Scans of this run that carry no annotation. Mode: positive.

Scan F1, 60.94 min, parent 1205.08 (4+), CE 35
1148.04 (43), 1152.26 (23), 1176.63 (43), 1191.97 (18), 1340.08 (24), 1357.49 (28), 1409.71 (30), 1414.01 (19), 1443.24 (23), 1444.71 (17), 1531.04 (19), 1535.07 (42), 1536.00 (100), 1536.97 (20)

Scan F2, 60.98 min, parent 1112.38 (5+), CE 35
932.45 (36), 958.75 (43), 959.55 (42), 1052.94 (37), 1053.78 (48), 1171.45 (66), 1196.45 (69), 1201.92 (44), 1225.20 (100), 1253.36 (72), 1281.79 (48), 1343.34 (40), 1437.65 (69), 1438.58 (45)

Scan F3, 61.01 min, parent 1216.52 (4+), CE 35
1041.38 (51), 1079.32 (59), 1140.89 (47), 1171.56 (45), 1188.07 (58), 1201.49 (61), 1253.04 (45), 1290.04 (53), 1318.48 (74), 1328.02 (50), 1355.06 (70), 1434.89 (100), 1455.72 (48), 1536.08 (52)

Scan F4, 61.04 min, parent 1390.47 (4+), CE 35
1201.39 (34), 1311.58 (31), 1343.51 (30), 1429.08 (35), 1437.64 (47), 1480.67 (100), 1481.31 (50), 1556.14 (29), 1561.87 (28), 1580.45 (41), 1589.42 (26), 1594.63 (34), 1632.35 (28), 1633.09 (28)

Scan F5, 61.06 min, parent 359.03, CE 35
252.78 (2), 267.37 (5), 268.48 (7), 269.19 (16), 270.15 (13), 271.02 (6), 285.95 (3), 303.12 (2), 313.06 (7), 314.73 (4), 318.05 (5), 326.80 (8), 341.14 (100), 349.62 (6)

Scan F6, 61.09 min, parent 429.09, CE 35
208.95 (1), 318.92 (3), 325.12 (1), 341.06 (100), 357.77 (3), 358.65 (5), 370.14 (1), 371.13 (1), 401.20 (2), 410.41 (8), 411.21 (6)

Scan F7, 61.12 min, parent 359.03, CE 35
239.93 (4), 266.98 (3), 267.95 (6), 269.03 (12), 269.99 (22), 270.99 (5), 298.98 (4), 312.88 (3), 327.14 (10), 330.58 (4), 339.45 (4), 341.01 (100), 342.13 (4), 343.11 (4)

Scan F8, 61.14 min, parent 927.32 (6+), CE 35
780.20 (100), 854.03 (38), 903.95 (79), 904.80 (40), 910.57 (39), 968.40 (39), 991.43 (42), 1138.86 (58), 1144.29 (49), 1157.64 (44), 1179.42 (46), 1196.77 (63), 1201.10 (82), 1297.05 (35)

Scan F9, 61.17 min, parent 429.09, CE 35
208.93 (1), 318.99 (5), 341.10 (100), 358.07 (4), 358.80 (5), 387.92 (2), 401.08 (1), 409.82 (1), 410.46 (7), 411.31 (4)

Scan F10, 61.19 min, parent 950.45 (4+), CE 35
857.08 (50), 904.17 (36), 921.42 (35), 925.35 (72), 932.17 (48), 996.88 (35), 1066.49 (64), 1067.53 (41), 1090.86 (45), 1091.70 (47), 1124.78 (100), 1125.55 (58), 1156.24 (38), 1256.97 (34)

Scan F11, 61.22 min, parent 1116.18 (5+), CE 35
951.93 (69), 959.51 (58), 964.68 (97), 1056.13 (72), 1097.00 (97), 1097.87 (56), 1099.47 (100), 1102.64 (59), 1103.62 (72), 1161.90 (67), 1175.19 (54), 1297.37 (54), 1343.80 (55), 1486.16 (62)

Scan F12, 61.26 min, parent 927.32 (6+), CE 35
758.50 (73), 854.33 (63), 858.75 (70), 882.29 (61), 896.74 (68), 904.25 (78), 957.69 (66), 1009.14 (73), 1144.27 (61), 1158.07 (66), 1179.91 (85), 1182.02 (63), 1201.41 (100), 1296.84 (97)

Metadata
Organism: Homo sapiens
MS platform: Thermo LTQ XL
Treatment: exercise on treadmill
Material: sweat
Fraction: gel slice D
Method: gel loaded with 2ug_Protein
Run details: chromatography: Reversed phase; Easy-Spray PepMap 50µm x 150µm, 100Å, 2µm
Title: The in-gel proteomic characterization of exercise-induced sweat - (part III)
